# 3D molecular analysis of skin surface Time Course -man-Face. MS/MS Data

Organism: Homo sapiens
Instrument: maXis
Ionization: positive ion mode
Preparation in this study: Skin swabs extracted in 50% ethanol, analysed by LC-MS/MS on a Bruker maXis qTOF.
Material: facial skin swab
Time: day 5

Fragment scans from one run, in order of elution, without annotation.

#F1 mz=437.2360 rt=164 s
120.1101 Th / 0.09
195.1130 Th / 0.09
262.1300 Th / 0.09
345.1740 Th / 0.09
373.7446 Th / 0.11
373.9447 Th / 0.11
387.4464 Th / 0.09
399.8174 Th / 0.09
401.0361 Th / 0.09
408.7120 Th / 0.11
419.2171 Th / 0.12
431.2255 Th / 0.09
435.6633 Th / 0.09
437.2342 Th / 1.00

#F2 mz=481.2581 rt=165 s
110.0790 Th / 0.41
130.0649 Th / 0.44
184.0700 Th / 0.46
300.8795 Th / 0.42
321.1968 Th / 0.41
340.1449 Th / 0.39
376.1840 Th / 0.46
429.8997 Th / 0.46
463.2423 Th / 0.53
465.2278 Th / 0.39
471.2313 Th / 0.40
476.2650 Th / 0.44
479.4672 Th / 0.55
481.2582 Th / 1.00

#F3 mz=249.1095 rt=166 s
76.0002 Th / 0.39
114.0887 Th / 0.61
157.0609 Th / 0.44
160.1371 Th / 0.48
173.1286 Th / 0.45
176.7827 Th / 0.44
182.1202 Th / 0.41
191.0998 Th / 1.00
213.0611 Th / 0.44
213.1686 Th / 0.50
214.1199 Th / 0.43
215.1200 Th / 0.44
231.0238 Th / 0.41
234.0893 Th / 0.44

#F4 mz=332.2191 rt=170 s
128.1114 Th / 0.24
132.0863 Th / 0.22
173.1277 Th / 0.21
184.0865 Th / 0.25
201.1239 Th / 1.00
215.0911 Th / 0.19
219.1329 Th / 0.51
245.1867 Th / 0.21
269.0193 Th / 0.21
286.1711 Th / 0.21
288.1948 Th / 0.22
290.0798 Th / 0.21
296.2307 Th / 0.19
306.0878 Th / 0.19

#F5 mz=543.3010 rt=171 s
211.1194 Th / 0.64
295.1389 Th / 0.61
318.1441 Th / 0.61
367.2039 Th / 0.62
427.2099 Th / 0.70
507.9086 Th / 0.74
536.2512 Th / 0.69
538.6782 Th / 0.76
539.6440 Th / 0.74
540.2499 Th / 0.61
540.2823 Th / 1.00
541.0181 Th / 0.73
541.1920 Th / 0.76
541.6201 Th / 0.77

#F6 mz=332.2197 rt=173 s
173.1222 Th / 0.47
177.0978 Th / 0.31
201.1235 Th / 1.00
207.1243 Th / 0.34
219.1365 Th / 0.75
256.0273 Th / 0.32
267.1451 Th / 0.35
277.1159 Th / 0.34
300.1814 Th / 0.32
314.2113 Th / 0.35
315.1440 Th / 0.31
316.6864 Th / 0.34
320.1028 Th / 0.71
332.2183 Th / 0.62

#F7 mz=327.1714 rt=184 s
140.1051 Th / 0.53
163.0791 Th / 0.51
165.0639 Th / 0.52
173.0688 Th / 0.57
181.0504 Th / 0.48
183.1507 Th / 0.57
237.0983 Th / 0.49
250.0945 Th / 0.55
266.0828 Th / 0.51
291.2011 Th / 0.50
295.1320 Th / 0.49
309.2086 Th / 0.53
311.1259 Th / 1.00
325.1583 Th / 0.51

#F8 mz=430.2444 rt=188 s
93.0640 Th / 0.12
102.0896 Th / 0.12
115.0368 Th / 0.23
123.1237 Th / 0.13
159.0624 Th / 0.25
183.0966 Th / 0.17
216.1238 Th / 0.25
224.0798 Th / 0.13
263.0930 Th / 0.12
324.7130 Th / 0.16
413.2565 Th / 0.17
424.2323 Th / 0.15
428.2225 Th / 0.24
430.2429 Th / 1.00

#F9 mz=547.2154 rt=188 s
133.0325 Th / 0.24
195.1158 Th / 0.26
213.1624 Th / 0.31
241.0931 Th / 0.24
357.1608 Th / 0.23
364.7421 Th / 0.24
368.4156 Th / 0.23
442.7375 Th / 0.25
458.2657 Th / 0.25
506.8681 Th / 0.28
539.8226 Th / 0.39
541.9207 Th / 0.27
543.6317 Th / 0.24
547.2109 Th / 1.00

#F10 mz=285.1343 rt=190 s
95.0795 Th / 0.06
111.0816 Th / 0.08
123.0795 Th / 0.07
130.8288 Th / 0.06
141.0891 Th / 0.06
183.0966 Th / 0.06
189.9571 Th / 0.06
196.1820 Th / 0.07
236.1555 Th / 0.06
244.0316 Th / 0.06
244.1529 Th / 0.06
283.1493 Th / 0.11
283.1855 Th / 0.08
285.1319 Th / 1.00

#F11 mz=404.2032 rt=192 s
130.0776 Th / 0.12
143.0676 Th / 0.10
164.0742 Th / 0.10
171.1416 Th / 0.09
189.0283 Th / 0.10
191.0724 Th / 0.11
221.0659 Th / 0.09
249.1005 Th / 0.10
274.1157 Th / 0.11
339.0190 Th / 0.10
339.1143 Th / 0.10
369.2563 Th / 0.10
401.1955 Th / 0.10
404.1998 Th / 1.00

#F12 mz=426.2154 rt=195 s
115.0367 Th / 0.13
155.0694 Th / 0.12
166.0944 Th / 0.13
181.0422 Th / 0.13
186.0764 Th / 0.11
199.0807 Th / 0.12
213.0002 Th / 0.12
241.0714 Th / 0.12
408.1621 Th / 0.12
418.2113 Th / 0.12
423.2162 Th / 0.11
423.4250 Th / 0.19
423.8920 Th / 0.14
426.2143 Th / 1.00

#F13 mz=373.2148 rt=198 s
121.0958 Th / 0.54
133.0807 Th / 1.00
142.0908 Th / 0.52
149.1004 Th / 0.59
168.1450 Th / 0.49
187.1098 Th / 0.55
188.0963 Th / 0.56
210.1197 Th / 0.56
215.1052 Th / 0.49
285.1850 Th / 0.56
307.0770 Th / 0.55
346.2322 Th / 0.74
361.2306 Th / 0.53
371.1901 Th / 0.52

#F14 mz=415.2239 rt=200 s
178.0871 Th / 0.49
217.0774 Th / 0.45
219.1172 Th / 0.50
224.0976 Th / 0.89
230.1021 Th / 0.46
247.1389 Th / 1.00
263.1395 Th / 0.46
313.1545 Th / 0.49
313.2108 Th / 0.48
340.6775 Th / 0.46
348.7329 Th / 0.47
361.2269 Th / 0.50
374.8343 Th / 0.46
392.1948 Th / 0.49

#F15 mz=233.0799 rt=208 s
85.0115 Th / 0.16
117.1146 Th / 0.08
159.1206 Th / 0.14
163.8883 Th / 0.09
177.0265 Th / 0.11
177.0821 Th / 0.15
187.0716 Th / 0.04
191.0313 Th / 0.11
191.1551 Th / 0.13
197.1171 Th / 0.12
204.0767 Th / 0.09
231.1209 Th / 0.11
233.0804 Th / 1.00

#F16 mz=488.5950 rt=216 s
111.0690 Th / 0.09
153.0880 Th / 0.08
177.1084 Th / 0.12
188.1072 Th / 0.08
213.1628 Th / 0.09
221.1104 Th / 0.08
287.1546 Th / 0.09
305.1501 Th / 0.10
307.8274 Th / 0.08
437.2313 Th / 0.14
481.2594 Th / 0.10
481.9284 Th / 0.08
486.9107 Th / 0.18
488.5891 Th / 1.00

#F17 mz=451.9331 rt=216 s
107.0864 Th / 0.71
121.0849 Th / 0.60
130.0899 Th / 0.61
144.0763 Th / 0.71
177.1093 Th / 1.00
207.0556 Th / 0.76
263.8180 Th / 0.67
283.1770 Th / 0.67
294.1682 Th / 0.75
335.1567 Th / 0.74
416.2583 Th / 0.62
420.9467 Th / 0.67
429.8998 Th / 0.62
450.0034 Th / 0.61

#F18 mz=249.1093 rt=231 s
135.0533 Th / 0.27
135.0880 Th / 0.12
135.1458 Th / 0.22
137.0800 Th / 0.32
139.0726 Th / 0.29
193.1191 Th / 0.27
223.0946 Th / 0.32
232.2294 Th / 0.31
237.8866 Th / 0.09
242.0054 Th / 0.36
246.8720 Th / 0.22
249.1085 Th / 1.00

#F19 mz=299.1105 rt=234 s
123.0463 Th / 0.22
146.9790 Th / 0.19
181.0822 Th / 0.21
192.0723 Th / 0.25
194.9044 Th / 0.20
221.0186 Th / 0.21
238.1752 Th / 0.24
239.2405 Th / 0.32
251.2411 Th / 0.22
253.0615 Th / 0.21
258.1494 Th / 0.19
258.2510 Th / 0.21
297.1689 Th / 0.30
299.1141 Th / 1.00

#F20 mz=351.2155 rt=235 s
149.1076 Th / 0.19
177.0950 Th / 0.15
193.1744 Th / 0.13
196.9883 Th / 0.13
216.9043 Th / 0.14
238.1137 Th / 0.13
308.1280 Th / 0.13
323.2224 Th / 0.13
331.2329 Th / 0.14
333.1772 Th / 0.13
333.2136 Th / 0.13
347.2661 Th / 0.17
349.1988 Th / 0.24
351.2136 Th / 1.00

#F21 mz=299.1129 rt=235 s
79.0492 Th / 0.67
126.0515 Th / 0.70
143.0794 Th / 0.75
182.0530 Th / 0.78
205.1924 Th / 0.65
207.1443 Th / 0.68
237.1902 Th / 0.68
251.1653 Th / 0.63
255.0759 Th / 1.00
256.1992 Th / 0.79
271.2121 Th / 0.92
275.0753 Th / 0.70
279.0773 Th / 0.71
285.2319 Th / 0.91

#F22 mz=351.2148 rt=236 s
182.1256 Th / 0.07
191.0421 Th / 0.06
200.0871 Th / 0.06
205.8230 Th / 0.07
211.1393 Th / 0.07
224.1035 Th / 0.08
227.1169 Th / 0.07
233.1584 Th / 0.06
329.0848 Th / 0.06
333.2090 Th / 0.06
334.2338 Th / 0.07
349.1543 Th / 0.06
349.1913 Th / 0.09
351.2137 Th / 1.00

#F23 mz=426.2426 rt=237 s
127.1129 Th / 0.57
147.0417 Th / 0.50
175.0747 Th / 0.63
184.1078 Th / 0.62
234.1928 Th / 0.55
261.1608 Th / 0.75
265.1417 Th / 0.58
275.1299 Th / 0.55
277.1820 Th / 0.61
345.0925 Th / 0.66
409.1758 Th / 0.63
423.2446 Th / 0.51
423.7238 Th / 0.51
424.2723 Th / 1.00

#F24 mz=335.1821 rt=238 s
95.0426 Th / 0.38
142.0504 Th / 0.31
167.0756 Th / 0.28
242.2159 Th / 0.46
252.1346 Th / 0.53
271.0629 Th / 0.36
290.9341 Th / 0.37
303.1970 Th / 0.33
315.2145 Th / 0.30
316.0809 Th / 0.38
317.1787 Th / 0.33
317.2213 Th / 0.33
333.6570 Th / 0.46
335.1835 Th / 1.00

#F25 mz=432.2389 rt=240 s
127.0456 Th / 0.31
145.0982 Th / 0.31
151.0411 Th / 0.35
210.1543 Th / 0.34
232.0959 Th / 0.29
240.1082 Th / 0.29
252.1884 Th / 0.31
255.0569 Th / 0.33
289.1445 Th / 0.34
294.8786 Th / 0.37
335.2367 Th / 0.29
413.2440 Th / 0.35
414.2343 Th / 0.58
432.2440 Th / 1.00

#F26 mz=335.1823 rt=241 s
111.0752 Th / 0.22
129.0184 Th / 0.23
129.1201 Th / 0.19
174.1989 Th / 0.31
198.0933 Th / 0.29
202.0769 Th / 0.21
225.1087 Th / 0.19
229.0737 Th / 0.23
230.9542 Th / 0.20
282.8270 Th / 0.20
319.1933 Th / 0.24
321.3288 Th / 0.22
333.1919 Th / 0.21
335.1822 Th / 1.00

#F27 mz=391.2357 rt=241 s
149.1003 Th / 0.37
193.0417 Th / 0.37
213.1192 Th / 0.40
217.1477 Th / 0.39
229.1822 Th / 0.43
231.1202 Th / 1.00
247.0910 Th / 0.37
262.9716 Th / 0.47
283.0580 Th / 0.37
335.1198 Th / 0.40
336.2141 Th / 0.39
355.2090 Th / 0.63
373.2189 Th / 0.94
374.2234 Th / 0.46

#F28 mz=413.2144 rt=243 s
117.0713 Th / 0.15
141.0558 Th / 0.19
161.0517 Th / 0.17
196.8541 Th / 0.20
211.0871 Th / 0.14
227.1257 Th / 0.32
267.1025 Th / 0.16
327.2242 Th / 0.19
370.0365 Th / 0.14
377.2654 Th / 0.14
394.1068 Th / 0.20
402.1165 Th / 0.18
408.2179 Th / 0.14
413.2134 Th / 1.00

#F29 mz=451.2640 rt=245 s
142.0813 Th / 0.22
212.1006 Th / 0.24
222.0257 Th / 0.28
251.1496 Th / 0.20
311.2207 Th / 0.26
391.0864 Th / 0.26
394.2178 Th / 0.23
405.1838 Th / 0.20
433.2570 Th / 0.25
435.2625 Th / 0.20
440.1153 Th / 0.26
449.2048 Th / 0.33
449.2550 Th / 1.00
451.2639 Th / 0.54

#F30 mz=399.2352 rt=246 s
137.0988 Th / 0.16
176.0558 Th / 0.18
259.1642 Th / 0.14
269.2769 Th / 0.15
293.2405 Th / 0.15
298.1964 Th / 0.15
317.2605 Th / 0.15
332.9560 Th / 0.15
338.0963 Th / 0.16
350.6944 Th / 0.19
365.2288 Th / 0.15
383.2115 Th / 0.15
397.2204 Th / 0.15
399.2347 Th / 1.00

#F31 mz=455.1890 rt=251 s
169.0494 Th / 0.27
196.1679 Th / 0.27
251.1338 Th / 0.33
282.0777 Th / 0.29
342.8113 Th / 0.26
357.0702 Th / 0.33
369.0497 Th / 0.29
397.8855 Th / 0.25
411.0903 Th / 0.28
440.1361 Th / 0.26
452.3185 Th / 0.27
453.2108 Th / 0.57
453.3220 Th / 0.28
455.1899 Th / 1.00

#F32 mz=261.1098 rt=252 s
107.9635 Th / 0.11
129.0703 Th / 0.09
132.0174 Th / 0.11
135.0163 Th / 0.08
137.0241 Th / 0.13
156.0772 Th / 0.12
178.9939 Th / 0.14
183.8405 Th / 0.12
198.1185 Th / 0.12
212.0948 Th / 0.14
226.9279 Th / 0.08
243.2392 Th / 0.08
247.7265 Th / 0.12
261.1085 Th / 1.00

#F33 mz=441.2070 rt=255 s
151.0729 Th / 0.10
185.0001 Th / 0.13
232.1384 Th / 0.10
267.0637 Th / 0.12
334.1298 Th / 0.11
351.1341 Th / 0.11
361.2570 Th / 0.10
385.2672 Th / 0.11
408.1136 Th / 0.10
409.2483 Th / 0.11
419.1681 Th / 0.14
425.2824 Th / 0.11
426.2964 Th / 0.09
441.2123 Th / 1.00

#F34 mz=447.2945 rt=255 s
97.0654 Th / 0.77
123.0441 Th / 0.91
162.0739 Th / 0.86
205.1297 Th / 0.88
248.1307 Th / 0.82
260.1262 Th / 1.00
279.1937 Th / 0.95
306.0037 Th / 0.82
319.1668 Th / 0.82
366.1991 Th / 0.98
410.0700 Th / 0.79
433.2589 Th / 0.79
436.2781 Th / 1.00
445.2531 Th / 0.88

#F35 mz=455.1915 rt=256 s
175.0115 Th / 0.06
186.1170 Th / 0.08
214.1548 Th / 0.07
254.1517 Th / 0.08
315.1156 Th / 0.06
369.2332 Th / 0.07
370.1784 Th / 0.06
413.2722 Th / 0.07
434.2476 Th / 0.08
435.1564 Th / 0.06
439.2305 Th / 0.06
441.2057 Th / 0.07
453.2164 Th / 0.12
455.1899 Th / 1.00

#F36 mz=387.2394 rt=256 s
125.0959 Th / 0.22
135.1134 Th / 0.19
173.1208 Th / 0.27
256.1418 Th / 0.22
273.0851 Th / 0.22
279.1072 Th / 0.19
293.0495 Th / 0.18
298.2236 Th / 0.28
368.9999 Th / 0.23
369.2391 Th / 0.19
370.1095 Th / 0.28
385.2345 Th / 0.19
385.2711 Th / 0.29
387.2379 Th / 1.00

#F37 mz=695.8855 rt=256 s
110.0706 Th / 0.73
201.1414 Th / 0.74
203.1108 Th / 0.88
222.0939 Th / 0.88
224.9116 Th / 0.86
307.1606 Th / 0.77
331.1134 Th / 0.83
334.1443 Th / 0.79
486.7112 Th / 1.00
551.2262 Th / 0.85
609.3202 Th / 0.74
693.7547 Th / 0.77
693.8738 Th / 0.71
694.1531 Th / 0.86

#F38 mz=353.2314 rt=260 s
156.9860 Th / 0.05
175.1141 Th / 0.06
193.1273 Th / 0.05
198.0680 Th / 0.06
212.0512 Th / 0.06
228.2460 Th / 0.06
249.1286 Th / 0.06
289.1105 Th / 0.05
299.2762 Th / 0.05
316.9589 Th / 0.05
329.2327 Th / 0.06
351.1810 Th / 0.10
351.2141 Th / 0.33
353.2276 Th / 1.00

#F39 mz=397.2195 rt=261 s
133.1127 Th / 0.26
147.8465 Th / 0.26
176.0636 Th / 0.30
209.1660 Th / 0.26
211.0930 Th / 0.26
265.2323 Th / 0.33
313.1123 Th / 0.30
320.0776 Th / 0.34
361.2418 Th / 0.30
367.2166 Th / 0.27
385.1108 Th / 0.35
395.2022 Th / 0.30
395.2434 Th / 0.48
397.2182 Th / 1.00

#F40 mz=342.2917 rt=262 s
104.0505 Th / 0.22
125.0904 Th / 0.15
127.1086 Th / 0.21
163.0664 Th / 0.16
183.1022 Th / 0.19
193.0503 Th / 0.21
211.1454 Th / 0.19
212.0603 Th / 0.19
281.1797 Th / 0.20
291.2029 Th / 0.14
324.1683 Th / 0.20
330.7229 Th / 0.16
331.2443 Th / 0.19
342.2882 Th / 1.00

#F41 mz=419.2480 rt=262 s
133.0992 Th / 0.65
155.1067 Th / 0.51
157.0611 Th / 0.55
209.0827 Th / 0.51
229.9907 Th / 0.49
257.1084 Th / 0.49
351.1944 Th / 0.49
363.1837 Th / 0.49
397.1084 Th / 0.53
402.2332 Th / 0.59
406.1224 Th / 0.64
417.1053 Th / 0.49
417.2263 Th / 0.79
417.2679 Th / 1.00

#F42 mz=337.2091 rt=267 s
109.0293 Th / 0.60
112.0888 Th / 0.34
193.0890 Th / 0.32
193.1111 Th / 0.54
205.0531 Th / 0.39
233.1436 Th / 0.52
239.1279 Th / 0.67
267.2203 Th / 0.36
277.1731 Th / 0.44
289.1280 Th / 0.39
297.0979 Th / 0.41
335.1789 Th / 0.75
335.2151 Th / 0.40
337.2089 Th / 1.00

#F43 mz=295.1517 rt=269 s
121.0982 Th / 0.16
123.0442 Th / 0.16
150.1401 Th / 0.18
157.1235 Th / 0.11
181.0611 Th / 0.16
219.0909 Th / 0.13
226.0806 Th / 0.13
235.1322 Th / 0.16
262.1205 Th / 0.18
266.1346 Th / 0.16
280.2360 Th / 0.13
293.1344 Th / 0.16
293.1649 Th / 0.12
295.1489 Th / 1.00

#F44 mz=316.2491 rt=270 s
95.0990 Th / 0.25
113.0580 Th / 0.21
137.0941 Th / 0.22
158.1154 Th / 0.38
173.1001 Th / 0.27
219.1026 Th / 0.26
242.8857 Th / 0.21
255.0157 Th / 0.22
258.1752 Th / 0.23
273.1380 Th / 0.24
296.2989 Th / 0.22
298.2068 Th / 0.22
314.2615 Th / 0.61
316.2469 Th / 1.00

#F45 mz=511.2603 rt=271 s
131.0360 Th / 0.71
165.1288 Th / 0.61
285.1173 Th / 0.67
341.8873 Th / 0.53
378.1943 Th / 0.59
383.2194 Th / 0.55
401.1200 Th / 0.56
419.2621 Th / 0.56
456.2484 Th / 0.60
478.2046 Th / 0.85
487.1465 Th / 0.69
492.2466 Th / 0.55
508.2268 Th / 0.60
509.2897 Th / 1.00

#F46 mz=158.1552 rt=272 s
80.0078 Th / 0.26
93.0258 Th / 0.21
97.9689 Th / 0.63
102.0882 Th / 0.27
115.9972 Th / 0.33
116.9789 Th / 0.31
130.0105 Th / 0.31
141.9604 Th / 0.39
158.1548 Th / 1.00

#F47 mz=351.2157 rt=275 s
91.0631 Th / 0.39
127.0728 Th / 0.38
253.1444 Th / 0.36
280.0264 Th / 0.38
286.1140 Th / 0.41
293.1967 Th / 0.47
305.1450 Th / 0.43
315.1906 Th / 0.38
333.1272 Th / 0.36
333.1854 Th / 0.38
335.2375 Th / 0.39
345.8368 Th / 0.38
349.2021 Th / 0.38
351.2179 Th / 1.00

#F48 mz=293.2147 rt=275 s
95.0855 Th / 0.49
119.0852 Th / 0.75
123.9379 Th / 0.77
131.0818 Th / 0.53
181.1603 Th / 0.48
231.2149 Th / 0.53
249.1513 Th / 0.53
249.2256 Th / 0.55
249.9216 Th / 0.56
259.1262 Th / 0.60
275.2014 Th / 0.49
291.1555 Th / 0.45
291.1851 Th / 0.55
293.2172 Th / 1.00

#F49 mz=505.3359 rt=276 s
163.1554 Th / 0.06
168.9618 Th / 0.06
195.0993 Th / 0.06
237.2704 Th / 0.05
290.9924 Th / 0.06
296.9916 Th / 0.05
306.1052 Th / 0.05
341.8619 Th / 0.06
344.3356 Th / 0.05
426.1259 Th / 0.06
468.2945 Th / 0.05
469.2770 Th / 0.06
498.2309 Th / 0.07
505.3344 Th / 1.00

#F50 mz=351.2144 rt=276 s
135.0790 Th / 0.12
183.1076 Th / 0.13
191.9761 Th / 0.13
207.1705 Th / 0.11
267.0935 Th / 0.13
291.1316 Th / 0.12
303.2426 Th / 0.11
317.1404 Th / 0.09
317.8851 Th / 0.09
333.2216 Th / 0.12
342.3883 Th / 0.10
349.2027 Th / 0.11
349.2793 Th / 0.10
351.2146 Th / 1.00

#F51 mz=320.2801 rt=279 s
80.0719 Th / 0.12
102.0577 Th / 0.26
136.0777 Th / 0.13
151.0951 Th / 0.09
159.1056 Th / 0.14
234.0652 Th / 0.13
234.2114 Th / 0.10
249.1479 Th / 0.10
250.8819 Th / 0.11
266.2386 Th / 0.12
276.0008 Th / 0.10
292.0185 Th / 0.13
302.2681 Th / 0.49
320.2789 Th / 1.00

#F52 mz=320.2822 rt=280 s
164.1303 Th / 0.17
205.1898 Th / 0.22
209.1171 Th / 0.15
211.1626 Th / 0.14
242.1108 Th / 0.26
259.1515 Th / 0.18
266.2539 Th / 0.20
273.1084 Th / 0.13
275.2208 Th / 0.18
298.7328 Th / 0.11
302.2659 Th / 0.46
303.2739 Th / 0.17
318.2986 Th / 0.12
320.2828 Th / 1.00

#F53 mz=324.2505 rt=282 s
110.0686 Th / 0.20
133.0990 Th / 0.18
192.9339 Th / 0.21
199.1676 Th / 0.21
205.1070 Th / 0.19
211.0931 Th / 0.21
212.0397 Th / 0.17
235.0891 Th / 0.19
251.1118 Th / 0.20
258.7766 Th / 0.19
260.2065 Th / 0.15
265.2552 Th / 0.22
322.2027 Th / 0.19
324.2518 Th / 1.00

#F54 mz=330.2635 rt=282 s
109.1030 Th / 0.39
115.0836 Th / 0.30
143.9736 Th / 0.26
155.1065 Th / 0.26
179.1058 Th / 0.30
220.9387 Th / 0.32
228.1529 Th / 0.26
247.0785 Th / 0.27
289.1411 Th / 0.25
293.2092 Th / 0.27
300.1653 Th / 0.32
303.1173 Th / 0.33
312.2042 Th / 0.30
330.2629 Th / 1.00

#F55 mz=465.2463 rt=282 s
95.9763 Th / 0.49
115.0538 Th / 0.40
134.9955 Th / 0.41
141.8252 Th / 0.50
147.1190 Th / 0.51
223.1006 Th / 0.55
236.2379 Th / 0.54
249.1445 Th / 0.39
255.0791 Th / 0.42
265.1385 Th / 0.45
291.1583 Th / 0.63
351.2200 Th / 0.40
390.1463 Th / 0.42
465.2512 Th / 1.00

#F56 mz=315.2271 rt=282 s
106.0591 Th / 0.38
110.0561 Th / 0.36
129.0636 Th / 0.36
167.1013 Th / 0.36
170.2211 Th / 0.36
206.1830 Th / 0.40
216.0434 Th / 0.37
248.2387 Th / 0.46
276.0401 Th / 0.35
278.2468 Th / 1.00
279.2502 Th / 0.39
295.2255 Th / 0.41
296.2604 Th / 0.57
313.3270 Th / 0.46

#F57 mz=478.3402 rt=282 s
99.0401 Th / 0.45
104.0518 Th / 0.63
113.1193 Th / 0.47
158.0702 Th / 0.56
159.1179 Th / 0.49
175.0984 Th / 0.49
198.1325 Th / 0.45
219.1584 Th / 0.47
222.0974 Th / 0.44
282.2650 Th / 0.51
297.1180 Th / 0.44
391.7086 Th / 0.48
400.0840 Th / 0.57
478.3377 Th / 1.00

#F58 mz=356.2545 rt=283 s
113.0771 Th / 0.19
159.0764 Th / 0.16
160.0758 Th / 0.20
199.1170 Th / 0.15
211.1161 Th / 0.19
275.2139 Th / 0.15
285.1815 Th / 0.15
293.2811 Th / 0.15
314.1941 Th / 0.15
326.1092 Th / 0.19
339.2274 Th / 1.00
340.2283 Th / 0.24
340.2339 Th / 0.25
354.2535 Th / 0.16

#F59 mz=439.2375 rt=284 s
105.8869 Th / 0.77
174.0149 Th / 0.65
251.1242 Th / 1.00
282.7867 Th / 0.59
321.1681 Th / 0.62
367.1746 Th / 0.72
371.1439 Th / 0.65
379.8251 Th / 0.67
404.3907 Th / 0.72
419.1964 Th / 0.61
422.2827 Th / 0.70
429.0869 Th / 0.68
437.2573 Th / 0.71
437.3146 Th / 0.61

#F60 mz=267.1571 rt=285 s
113.0685 Th / 0.35
131.0861 Th / 0.38
137.1011 Th / 0.30
141.0938 Th / 0.29
177.0872 Th / 0.22
201.0202 Th / 0.26
205.2011 Th / 0.42
207.1788 Th / 0.24
224.2019 Th / 0.33
249.1885 Th / 0.25
251.2159 Th / 0.26
263.1234 Th / 0.31
265.1461 Th / 0.33
267.1537 Th / 1.00

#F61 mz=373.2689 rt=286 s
130.0492 Th / 0.25
147.0782 Th / 0.39
149.0957 Th / 0.26
191.1221 Th / 0.35
203.0233 Th / 0.27
301.2979 Th / 0.37
310.2454 Th / 0.29
316.0743 Th / 0.33
317.2076 Th / 0.25
355.2604 Th / 0.57
356.2589 Th / 0.45
361.6625 Th / 0.36
367.1983 Th / 0.26
371.2439 Th / 1.00

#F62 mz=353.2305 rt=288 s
131.0795 Th / 0.11
167.1057 Th / 0.12
190.7812 Th / 0.14
190.9791 Th / 0.11
233.1922 Th / 0.12
256.0946 Th / 0.12
302.2487 Th / 0.13
318.2152 Th / 0.13
323.1371 Th / 0.13
333.2106 Th / 0.13
335.2544 Th / 0.14
351.1754 Th / 0.12
351.2064 Th / 0.16
353.2274 Th / 1.00

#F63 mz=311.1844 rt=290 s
93.0740 Th / 0.31
120.0885 Th / 0.27
123.0377 Th / 0.29
135.0096 Th / 0.26
141.1247 Th / 0.25
235.2056 Th / 0.26
251.1627 Th / 0.25
254.0793 Th / 0.25
259.1998 Th / 0.25
273.0989 Th / 0.33
273.1778 Th / 0.29
275.2079 Th / 0.25
295.2276 Th / 0.28
311.1840 Th / 1.00

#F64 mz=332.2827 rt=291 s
113.0898 Th / 0.76
128.0754 Th / 0.67
149.1298 Th / 0.60
167.0656 Th / 0.63
208.2146 Th / 0.82
232.9249 Th / 0.58
274.0964 Th / 0.60
279.2408 Th / 0.69
287.2057 Th / 0.57
310.1614 Th / 0.72
311.2349 Th / 0.57
317.2024 Th / 0.60
323.2911 Th / 1.00
332.2851 Th / 0.76

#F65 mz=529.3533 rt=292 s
149.0617 Th / 0.40
199.1258 Th / 0.42
257.1116 Th / 0.37
294.9782 Th / 0.46
310.2578 Th / 0.50
317.2431 Th / 0.40
403.1998 Th / 0.44
410.1151 Th / 0.38
473.2735 Th / 0.41
481.3088 Th / 0.40
497.2761 Th / 0.39
527.2869 Th / 0.39
527.4203 Th / 0.50
529.3544 Th / 1.00

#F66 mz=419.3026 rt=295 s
107.0823 Th / 0.65
121.1012 Th / 0.82
122.0285 Th / 0.63
132.0818 Th / 0.63
148.0669 Th / 0.72
181.1225 Th / 0.71
205.1213 Th / 0.76
268.1806 Th / 0.63
286.1539 Th / 0.65
339.4223 Th / 0.65
363.3104 Th / 0.71
383.2348 Th / 0.71
398.3543 Th / 0.60
402.2782 Th / 1.00

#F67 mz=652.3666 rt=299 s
171.1347 Th / 0.41
209.1229 Th / 0.38
264.1253 Th / 0.39
270.9813 Th / 0.42
299.2319 Th / 0.45
305.0612 Th / 0.46
338.2621 Th / 0.69
339.2355 Th / 0.38
339.2722 Th / 1.00
635.3814 Th / 0.66
649.2874 Th / 0.55
649.3607 Th / 0.62
649.8765 Th / 0.43
652.3663 Th / 0.92

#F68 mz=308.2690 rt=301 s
95.0622 Th / 0.11
112.0846 Th / 0.13
125.0949 Th / 0.14
127.0389 Th / 0.12
217.1246 Th / 0.17
221.0752 Th / 0.12
229.2037 Th / 0.17
233.1862 Th / 0.10
271.1749 Th / 0.15
273.2041 Th / 0.10
289.1247 Th / 0.12
289.1856 Th / 0.11
290.2731 Th / 0.10
308.2705 Th / 1.00

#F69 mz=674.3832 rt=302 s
179.0901 Th / 0.21
201.1221 Th / 0.23
254.2432 Th / 0.21
285.0342 Th / 0.19
304.8182 Th / 0.26
439.2272 Th / 0.19
582.7010 Th / 0.18
620.0488 Th / 0.21
624.8057 Th / 0.18
639.3666 Th / 0.32
659.3690 Th / 0.18
671.3686 Th / 0.30
672.3314 Th / 0.23
674.3741 Th / 1.00

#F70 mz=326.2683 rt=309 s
129.0683 Th / 0.60
130.0515 Th / 0.37
135.0835 Th / 0.50
138.8452 Th / 0.40
147.0758 Th / 0.49
182.0990 Th / 0.45
224.0174 Th / 0.38
230.8336 Th / 0.37
265.1356 Th / 0.34
265.1874 Th / 0.43
284.9333 Th / 0.34
285.2794 Th / 0.41
300.9248 Th / 0.40
326.2698 Th / 1.00

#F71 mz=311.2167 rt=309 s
106.0490 Th / 0.77
167.0990 Th / 0.48
169.1273 Th / 0.68
186.1227 Th / 0.51
223.1336 Th / 0.61
259.2029 Th / 0.65
271.9225 Th / 0.61
273.1809 Th / 0.49
277.1891 Th / 0.53
294.2740 Th / 1.00
295.2191 Th / 0.49
295.2927 Th / 0.73
309.1328 Th / 0.57
309.2090 Th / 0.61

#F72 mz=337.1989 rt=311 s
135.0904 Th / 0.17
179.1219 Th / 0.31
221.0513 Th / 0.26
221.1549 Th / 0.17
243.0502 Th / 0.27
253.1852 Th / 0.22
263.2527 Th / 0.16
276.2851 Th / 0.22
293.1964 Th / 0.31
317.1614 Th / 0.20
319.2739 Th / 0.19
335.1350 Th / 0.33
335.2150 Th / 0.19
337.2029 Th / 1.00

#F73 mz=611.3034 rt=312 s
133.0993 Th / 0.20
149.0958 Th / 0.24
212.0836 Th / 0.18
284.2351 Th / 0.20
308.1108 Th / 0.25
321.1011 Th / 0.20
325.1044 Th / 0.20
353.1479 Th / 0.23
364.2182 Th / 0.22
500.6105 Th / 0.26
608.4031 Th / 0.19
609.3264 Th / 0.29
609.7982 Th / 0.26
611.3040 Th / 1.00

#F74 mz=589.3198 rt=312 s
111.0818 Th / 0.38
227.1261 Th / 0.60
265.0320 Th / 0.43
269.1728 Th / 0.56
306.1645 Th / 0.42
356.9093 Th / 0.40
359.2066 Th / 0.47
397.2224 Th / 0.38
403.2281 Th / 0.66
415.2305 Th / 0.41
546.7646 Th / 0.42
553.3047 Th / 0.99
571.3123 Th / 1.00
573.3140 Th / 0.42

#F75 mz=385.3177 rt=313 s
117.0781 Th / 0.18
151.0757 Th / 0.14
175.1251 Th / 0.19
233.2318 Th / 0.18
269.1793 Th / 0.16
284.1277 Th / 0.20
313.1832 Th / 0.14
329.1216 Th / 0.18
348.1242 Th / 0.14
350.2925 Th / 0.18
359.1387 Th / 0.16
363.1972 Th / 0.18
383.2414 Th / 0.23
385.3164 Th / 1.00

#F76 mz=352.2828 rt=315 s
119.0764 Th / 0.69
143.0844 Th / 0.97
273.2336 Th / 0.72
274.9404 Th / 0.66
289.7002 Th / 0.84
293.1761 Th / 1.00
293.9911 Th / 0.69
311.1575 Th / 0.95
314.2970 Th / 0.74
316.1557 Th / 0.83
331.2950 Th / 0.71
333.2360 Th / 0.88
349.3096 Th / 0.83
350.3147 Th / 0.84

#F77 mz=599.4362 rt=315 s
117.0899 Th / 1.00
135.1761 Th / 0.40
175.1287 Th / 0.42
193.0973 Th / 0.40
209.0453 Th / 0.39
227.1142 Th / 0.41
263.1431 Th / 0.41
290.0187 Th / 0.46
349.2597 Th / 0.49
398.2197 Th / 0.40
418.2646 Th / 0.46
553.3366 Th / 0.49
583.3127 Th / 0.54
595.2203 Th / 0.58

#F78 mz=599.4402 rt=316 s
175.1364 Th / 1.00
193.0698 Th / 0.48
227.1354 Th / 0.43
233.1755 Th / 0.68
348.2060 Th / 0.39
349.2564 Th / 0.44
414.2206 Th / 0.43
440.2582 Th / 0.51
440.3459 Th / 0.43
475.3110 Th / 0.40
596.3569 Th / 0.65
596.8096 Th / 0.50
597.3004 Th / 0.64
597.3331 Th / 0.62

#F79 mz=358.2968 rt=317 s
86.0349 Th / 0.06
125.0884 Th / 0.06
144.1006 Th / 0.06
169.0758 Th / 0.06
176.1222 Th / 0.07
207.1420 Th / 0.06
233.1833 Th / 0.07
237.2062 Th / 0.06
295.7892 Th / 0.06
297.1119 Th / 0.08
299.2227 Th / 0.06
339.2764 Th / 0.06
340.2890 Th / 0.06
358.2951 Th / 1.00

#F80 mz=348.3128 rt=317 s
158.0056 Th / 0.16
225.1810 Th / 0.21
237.1388 Th / 0.24
239.0121 Th / 0.22
256.2573 Th / 0.20
291.0979 Th / 0.21
330.3057 Th / 0.34
331.2230 Th / 0.17
331.3099 Th / 0.23
333.2036 Th / 0.21
334.2762 Th / 0.27
345.2598 Th / 0.28
346.2812 Th / 0.17
348.3120 Th / 1.00

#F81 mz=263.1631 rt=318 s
107.0720 Th / 0.83
112.9693 Th / 0.73
142.0484 Th / 0.29
168.9800 Th / 0.81
182.0482 Th / 0.54
197.0839 Th / 0.58
207.1334 Th / 0.65
217.1658 Th / 0.62
222.1242 Th / 1.00
223.0744 Th / 0.75
235.0928 Th / 0.40
236.1896 Th / 0.31
261.1519 Th / 0.52

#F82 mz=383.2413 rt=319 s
93.0721 Th / 0.16
146.1144 Th / 0.21
159.0775 Th / 0.16
191.1769 Th / 0.18
202.1509 Th / 0.16
319.1498 Th / 0.17
329.1433 Th / 0.17
338.0822 Th / 0.17
343.2471 Th / 0.20
365.3196 Th / 0.16
367.2597 Th / 0.65
380.2908 Th / 0.34
381.2651 Th / 0.35
383.2391 Th / 1.00

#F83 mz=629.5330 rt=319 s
203.0659 Th / 0.17
231.1360 Th / 0.17
280.2396 Th / 0.14
286.2857 Th / 0.17
344.2690 Th / 1.00
345.2726 Th / 0.35
355.0393 Th / 0.20
438.2602 Th / 0.16
518.0786 Th / 0.17
611.3179 Th / 0.20
611.4016 Th / 0.18
627.3058 Th / 0.14
627.3408 Th / 0.24
627.8593 Th / 0.23

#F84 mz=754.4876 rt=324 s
272.0896 Th / 0.05
286.9494 Th / 0.07
310.2034 Th / 0.06
330.8968 Th / 0.06
339.1112 Th / 0.07
353.3050 Th / 0.06
361.4052 Th / 0.06
437.1941 Th / 1.00
438.2000 Th / 0.47
439.2050 Th / 0.05
520.7545 Th / 0.05
544.3101 Th / 0.05
639.2206 Th / 0.07
641.8752 Th / 0.06

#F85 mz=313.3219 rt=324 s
112.9671 Th / 0.23
142.9369 Th / 0.17
159.1132 Th / 0.20
169.0756 Th / 0.18
233.1862 Th / 0.18
261.2192 Th / 0.21
268.2528 Th / 0.21
268.2853 Th / 0.18
269.2583 Th / 0.19
293.1148 Th / 0.23
294.2867 Th / 0.23
311.1176 Th / 0.24
311.2278 Th / 0.18
313.3212 Th / 1.00

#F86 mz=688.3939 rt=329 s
156.0304 Th / 0.31
231.1878 Th / 0.39
261.0683 Th / 0.30
307.1790 Th / 0.29
330.2060 Th / 0.31
344.2252 Th / 0.32
344.2692 Th / 0.31
345.3301 Th / 0.33
372.1581 Th / 0.31
553.0846 Th / 0.30
600.2817 Th / 0.30
686.0669 Th / 0.33
686.4263 Th / 0.29
688.3892 Th / 1.00

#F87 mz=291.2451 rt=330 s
87.0532 Th / 0.80
95.0836 Th / 1.00
109.0605 Th / 0.62
109.1063 Th / 0.64
141.1034 Th / 0.60
149.1323 Th / 0.78
177.0134 Th / 0.49
203.1369 Th / 0.80
209.9904 Th / 0.55
214.1291 Th / 0.49
247.1635 Th / 0.67
272.1558 Th / 0.75
273.1854 Th / 0.75
289.2162 Th / 0.64

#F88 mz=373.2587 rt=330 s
112.0759 Th / 0.38
118.1357 Th / 0.42
144.0954 Th / 0.29
175.1130 Th / 0.40
177.8299 Th / 0.33
268.2645 Th / 0.93
312.1238 Th / 0.42
331.1866 Th / 0.29
335.1938 Th / 0.28
354.2822 Th / 0.29
370.2751 Th / 0.29
370.3013 Th / 0.29
371.3033 Th / 0.85
373.2567 Th / 1.00

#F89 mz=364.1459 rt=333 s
113.9676 Th / 0.83
201.8224 Th / 0.71
239.1962 Th / 0.83
245.2051 Th / 0.94
278.1938 Th / 0.73
305.1016 Th / 0.90
307.0527 Th / 0.79
323.1216 Th / 0.75
324.1106 Th / 0.62
337.2843 Th / 0.65
341.1282 Th / 0.83
359.1466 Th / 0.85
361.2270 Th / 0.69
361.7794 Th / 1.00

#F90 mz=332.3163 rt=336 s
87.9187 Th / 0.11
105.0311 Th / 0.41
149.0608 Th / 0.36
150.0670 Th / 0.14
161.9498 Th / 0.11
212.0715 Th / 0.12
241.1052 Th / 0.11
256.2593 Th / 0.11
292.1473 Th / 0.11
296.2870 Th / 0.13
314.3115 Th / 0.35
315.3043 Th / 0.23
330.2882 Th / 0.12
332.3121 Th / 1.00

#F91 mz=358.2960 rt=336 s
104.0708 Th / 0.11
105.0693 Th / 0.12
147.1149 Th / 0.14
149.0639 Th / 0.26
201.1527 Th / 0.12
242.2221 Th / 0.12
249.1789 Th / 0.12
252.1536 Th / 0.12
291.1975 Th / 0.11
297.1625 Th / 0.13
303.1935 Th / 0.13
323.2630 Th / 0.11
339.2535 Th / 0.15
358.2933 Th / 1.00
